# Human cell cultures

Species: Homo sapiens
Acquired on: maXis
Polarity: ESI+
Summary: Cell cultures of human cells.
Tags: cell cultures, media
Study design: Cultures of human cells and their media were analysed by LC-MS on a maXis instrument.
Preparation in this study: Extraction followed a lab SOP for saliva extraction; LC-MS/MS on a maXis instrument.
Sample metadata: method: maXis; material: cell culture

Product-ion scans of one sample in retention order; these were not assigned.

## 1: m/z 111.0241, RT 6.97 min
moz = np.array([88.005,98.961,100.011,101.009])
abundance = np.array([8555,3401,10000,2166])

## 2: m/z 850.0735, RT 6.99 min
moz = np.array([236.957,286.078,407.844,543.943,721.710,779.814,788.914,808.013,808.981,850.065])
abundance = np.array([1991,1823,1847,2350,1870,1895,2086,10000,2399,4292])

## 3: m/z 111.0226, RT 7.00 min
moz = np.array([88.007,90.525,99.513,99.534,100.513,101.848,108.518])
abundance = np.array([667,1542,10000,1097,1875,1000,6777])

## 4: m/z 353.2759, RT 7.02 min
moz = np.array([101.047,111.117,239.213,279.215,295.220,313.304,314.295,331.303,332.303,353.272])
abundance = np.array([1132,938,948,967,1160,928,1190,2708,1112,10000])

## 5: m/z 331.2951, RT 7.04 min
moz = np.array([119.066,125.036,147.089,239.243,272.095,303.271,313.274,314.279,329.291,331.298])
abundance = np.array([2490,3569,2825,4685,3494,2566,6396,3086,3308,10000])

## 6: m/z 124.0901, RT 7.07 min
moz = np.array([100.033,124.089])
abundance = np.array([1469,10000])

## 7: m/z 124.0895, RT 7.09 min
moz = np.array([124.089])
abundance = np.array([10000])

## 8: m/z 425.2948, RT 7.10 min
moz = np.array([205.081,213.031,215.887,239.044,265.186,269.805,293.131,305.939,342.166,380.740])
abundance = np.array([6527,7344,10000,7447,9179,8567,9281,6121,7956,6326])

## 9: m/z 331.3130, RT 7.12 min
moz = np.array([77.009,265.869,274.113,275.234,277.217,291.939,296.853,313.176,314.291,329.233])
abundance = np.array([8248,5167,5750,5668,5583,5668,6418,10000,5501,5252])

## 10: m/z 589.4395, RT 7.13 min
moz = np.array([197.058,303.087,321.930,363.390,453.196,525.949,555.010,571.754,586.056,589.434])
abundance = np.array([551,635,958,635,587,1030,623,527,551,10000])

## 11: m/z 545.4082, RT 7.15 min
moz = np.array([227.127,237.196,279.288,299.062,425.840,468.736,526.457,545.402])
abundance = np.array([1505,860,842,1201,1309,914,753,10000])

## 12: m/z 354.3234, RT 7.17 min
moz = np.array([97.106,115.059,117.081,121.054,167.187,241.192,313.292,331.308,332.302,354.319])
abundance = np.array([2952,1718,1807,2183,1788,1449,2003,4990,3630,10000])

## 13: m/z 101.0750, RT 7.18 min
moz = np.array([100.510,101.075])
abundance = np.array([2805,10000])

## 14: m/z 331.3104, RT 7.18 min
moz = np.array([194.018,229.066,233.100,239.821,297.113,313.291,314.302])
abundance = np.array([1006,2738,3855,2682,4695,10000,3298])

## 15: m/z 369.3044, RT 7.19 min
moz = np.array([123.081,216.955,225.112,234.171,237.109,286.156,288.142,296.733,345.899,367.151])
abundance = np.array([6235,6473,9884,8239,6118,7769,6944,10000,5764,3649])

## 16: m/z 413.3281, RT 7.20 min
moz = np.array([283.778,289.986,341.207,351.251,379.277,395.267,411.030,413.324])
abundance = np.array([837,251,1946,1004,1381,1486,1088,10000])

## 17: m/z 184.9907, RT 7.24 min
moz = np.array([125.967,132.971,139.961,143.959,155.973,158.950,161.103,161.976,174.075,179.994])
abundance = np.array([2009,1986,2079,10000,1593,2079,1639,3350,2056,1501])

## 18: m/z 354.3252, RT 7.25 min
moz = np.array([95.088,99.061,117.077,176.065,245.238,313.208,313.296,331.304,332.303,354.322])
abundance = np.array([2046,2455,1740,2532,1943,2020,1714,10000,3196,9487])

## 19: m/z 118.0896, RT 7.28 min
moz = np.array([99.519,100.961,118.089])
abundance = np.array([1385,1247,10000])

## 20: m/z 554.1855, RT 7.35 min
moz = np.array([223.060,224.055,300.077,341.007,355.073,356.068,371.104,372.095,373.090,528.987])
abundance = np.array([2142,2142,2500,1898,3835,2500,10000,2876,2218,1880])

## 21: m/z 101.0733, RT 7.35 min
moz = np.array([91.507,101.071])
abundance = np.array([2893,10000])

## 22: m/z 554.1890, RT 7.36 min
moz = np.array([223.064,266.994,285.009,297.094,299.064,355.072,371.103,372.103,373.098,529.990])
abundance = np.array([5430,1083,1296,1588,3169,2166,10000,5991,1488,1089])

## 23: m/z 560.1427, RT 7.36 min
moz = np.array([225.144,259.057,267.008,289.953,297.085,340.779,448.099,518.970,557.261,557.340])
abundance = np.array([7071,7071,10000,6467,8179,7375,7473,6467,9397,6467])

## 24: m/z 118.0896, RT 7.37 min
moz = np.array([118.089,118.126])
abundance = np.array([10000,1394])

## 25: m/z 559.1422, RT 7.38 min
moz = np.array([202.833,203.984,297.064,300.080,306.002,357.077,372.095,373.097,374.093,448.140])
abundance = np.array([6105,5570,5635,7245,6978,7851,8520,10000,8254,6440])

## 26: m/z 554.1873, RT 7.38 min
moz = np.array([207.033,223.060,225.042,281.049,285.050,297.082,345.192,355.085,371.102,535.409])
abundance = np.array([6538,4307,4614,5190,3308,3691,3347,7310,10000,3193])

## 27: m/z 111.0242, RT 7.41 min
moz = np.array([90.508,90.528,99.515,100.017,100.080,100.511,108.519,109.516])
abundance = np.array([2097,1920,9644,6182,640,1942,10000,5737])

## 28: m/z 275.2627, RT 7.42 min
moz = np.array([103.075,107.086,143.105,149.139,174.097,257.245,269.917])
abundance = np.array([1428,1031,1338,1465,1573,10000,687])

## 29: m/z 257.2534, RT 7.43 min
moz = np.array([103.075,124.111,145.126,167.074,168.060,205.186,215.891,233.901,251.920,257.250])
abundance = np.array([2450,750,1003,898,1098,1077,1351,3262,1141,10000])

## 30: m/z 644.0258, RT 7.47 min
moz = np.array([97.028,265.109,310.974,359.253,400.199,443.224,497.304,562.220,584.686,641.342])
abundance = np.array([7845,4828,4655,5862,5603,4655,8017,6034,10000,5431])

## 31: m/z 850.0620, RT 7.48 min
moz = np.array([227.919,227.943,256.977,295.115,388.894,639.721,679.145,693.688,808.010,808.412])
abundance = np.array([2039,1567,1289,1359,1708,1272,1567,1638,10000,1376])

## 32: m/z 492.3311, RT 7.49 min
moz = np.array([175.016,251.047,260.102,307.118,363.176,367.707,419.235,475.295,476.309,476.504])
abundance = np.array([1765,4048,1309,2101,4231,1324,3059,10000,3699,1963])

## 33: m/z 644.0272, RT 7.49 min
moz = np.array([171.013,183.100,297.137,302.008,310.940,363.177,506.736,561.891,575.732,644.020])
abundance = np.array([2395,2136,1359,2168,3269,1780,2717,1521,1586,10000])

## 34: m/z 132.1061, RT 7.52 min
moz = np.array([86.097,111.021,117.963,132.103])
abundance = np.array([3782,547,1847,10000])

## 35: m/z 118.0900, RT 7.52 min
moz = np.array([118.087,118.123])
abundance = np.array([10000,1858])

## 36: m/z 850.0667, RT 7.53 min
moz = np.array([224.103,227.923,289.021,451.971,457.983,460.992,718.884,807.994,808.413,809.010])
abundance = np.array([1057,1727,2500,1423,1565,1544,1118,10000,1240,2114])

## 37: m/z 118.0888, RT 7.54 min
moz = np.array([99.510,115.527,118.088])
abundance = np.array([1095,1065,10000])

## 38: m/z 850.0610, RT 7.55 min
moz = np.array([245.943,375.273,519.279,653.316,654.014,675.990,808.001,809.028,848.243,850.052])
abundance = np.array([968,914,1062,860,1008,1196,10000,1909,981,4517])

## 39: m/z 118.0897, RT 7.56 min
moz = np.array([118.088,118.121])
abundance = np.array([10000,1639])

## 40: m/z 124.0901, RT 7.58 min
moz = np.array([78.438,124.087])
abundance = np.array([266,10000])

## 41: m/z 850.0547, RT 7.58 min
moz = np.array([237.937,502.106,523.952,575.645,628.964,655.987,801.959,807.447,807.985,850.045])
abundance = np.array([2549,3218,1857,4009,2153,1956,1931,2573,10000,6733])

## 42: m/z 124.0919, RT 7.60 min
moz = np.array([114.027,124.088])
abundance = np.array([1248,10000])

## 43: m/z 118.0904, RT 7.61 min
moz = np.array([118.089])
abundance = np.array([10000])

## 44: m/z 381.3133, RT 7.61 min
moz = np.array([163.119,250.033,251.091,308.228,323.938,379.155,379.227,379.276])
abundance = np.array([10000,7023,7204,4684,6843,5673,8106,5316])

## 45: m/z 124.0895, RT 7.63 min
moz = np.array([123.090,123.966,124.037,124.089])
abundance = np.array([1735,301,540,10000])

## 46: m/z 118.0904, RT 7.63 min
moz = np.array([117.961,118.088])
abundance = np.array([1068,10000])

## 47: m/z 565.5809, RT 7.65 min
moz = np.array([282.278,283.277,310.316,311.313,312.304,327.361,437.859,522.641,562.382,563.389])
abundance = np.array([10000,1651,8456,2868,1853,2107,1168,1218,1802,1218])

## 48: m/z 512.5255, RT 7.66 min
moz = np.array([222.951,228.211,259.273,283.270,302.152,339.286,344.328,385.219,408.144,509.328])
abundance = np.array([5946,7659,8197,10000,7210,5856,8108,9461,5408,5587])

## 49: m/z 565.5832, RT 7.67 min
moz = np.array([270.878,281.298,282.282,283.275,309.328,310.310,327.346,372.166,504.787,520.056])
abundance = np.array([2050,4183,7382,1757,1547,10000,2092,2007,2134,1694])

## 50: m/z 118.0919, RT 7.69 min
moz = np.array([76.039,104.940])
abundance = np.array([10000,8856])

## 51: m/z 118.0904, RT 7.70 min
moz = np.array([107.518,118.088])
abundance = np.array([1182,10000])

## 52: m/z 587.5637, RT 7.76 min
moz = np.array([272.973,342.764,356.197,371.072,386.240,417.266,429.002,545.731,579.049,585.093])
abundance = np.array([3942,6617,8871,8733,8452,10000,4226,8166,4507,7322])

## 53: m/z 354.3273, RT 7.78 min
moz = np.array([97.105,113.076,131.096,158.987,173.141,229.199,313.124,313.286,331.302,332.307])
abundance = np.array([2302,2199,2302,2098,2582,2507,2685,3810,10000,7313])

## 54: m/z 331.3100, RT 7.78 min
moz = np.array([95.018,147.080,151.023,286.781,311.251,313.284,324.009])
abundance = np.array([8016,7756,10000,948,6467,6293,1552])

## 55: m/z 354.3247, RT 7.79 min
moz = np.array([129.078,147.117,173.077,310.313,313.293,331.304,331.886,332.307,333.299,354.320])
abundance = np.array([1367,965,1166,1220,2668,10000,1072,3230,1032,3752])

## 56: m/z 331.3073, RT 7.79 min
moz = np.array([175.142,217.857,229.197,230.241,242.912,292.839,313.075,313.298,313.324])
abundance = np.array([8737,6527,7159,6950,2526,5789,8106,10000,6105])

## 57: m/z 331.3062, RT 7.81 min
moz = np.array([77.005,81.003,147.078,151.070,160.066,218.866,236.897,297.168,313.296,329.155])
abundance = np.array([9275,10000,9069,6594,5775,9794,5256,6494,5775,4947])

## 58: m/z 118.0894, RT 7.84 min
moz = np.array([117.958,118.088,118.123])
abundance = np.array([1628,10000,1288])

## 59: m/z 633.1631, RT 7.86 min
moz = np.array([224.066,225.054,298.083,299.083,355.066,359.060,372.092,373.100,374.103,633.158])
abundance = np.array([994,958,786,1120,822,984,1084,2917,1798,10000])

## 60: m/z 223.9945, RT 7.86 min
moz = np.array([97.863,141.937,161.970,169.948,182.922,182.962,200.971,201.989])
abundance = np.array([735,4326,2163,3511,2000,3264,10000,4163])
